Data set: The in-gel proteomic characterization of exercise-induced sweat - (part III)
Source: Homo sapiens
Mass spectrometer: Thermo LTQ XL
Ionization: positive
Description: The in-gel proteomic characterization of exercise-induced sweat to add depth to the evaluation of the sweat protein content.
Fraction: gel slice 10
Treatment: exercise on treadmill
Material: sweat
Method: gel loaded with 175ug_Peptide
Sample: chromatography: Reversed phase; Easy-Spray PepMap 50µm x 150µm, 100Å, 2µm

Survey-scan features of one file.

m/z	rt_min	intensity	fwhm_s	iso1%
399.006	6.98	1.0e3	184	-
534.970	6.98	6.1e2	30	-
549.023	6.98	4.3e2	58	-
374.081	6.98	3.7e2	28	-
490.055	7.01	6.2e2	66	-
430.094	7.01	5.7e2	18	-
361.032	7.01	5.6e2	9	-
367.993	7.05	6.0e2	20	-
373.099	7.05	3.2e2	42	-
357.073	7.08	9.3e2	19	-
475.378	7.11	9.0e2	73	-
366.140	7.11	7.6e2	34	-
689.212	7.14	5.3e2	23	-
527.158	7.23	9.3e2	29	-
406.133	7.29	6.0e3	17	12
390.138	7.29	1.6e3	15	-
371.316	7.29	7.4e2	15	-
422.127	7.29	4.5e2	21	-
437.213	7.33	3.4e3	17	-
365.106	7.33	3.1e3	27	13
480.169	7.33	1.4e3	11	-
509.148	7.33	8.5e2	13	-
388.122	7.38	9.4e3	14	-
366.176	7.38	5.5e3	19	-
393.298	7.38	4.5e3	25	24
413.267	7.38	3.3e3	44	-
508.250	7.38	2.0e3	13	-
441.298	7.38	1.1e3	42	-
391.285	7.38	6.1e2	13	-
434.128	7.38	6.1e2	11	-
403.964	7.38	4.7e2	84	-
577.127	7.51	9.9e2	61	-
576.827	7.51	4.8e2	56	-
472.904	7.62	1.8e3	62	-
517.817	7.62	1.1e3	54	-
675.774	7.62	9.8e2	45	-
426.836	7.62	9.6e2	45	-
476.003	7.62	3.7e2	65	-
573.842	7.78	3.0e3	68	-
590.868	7.78	2.8e3	62	-
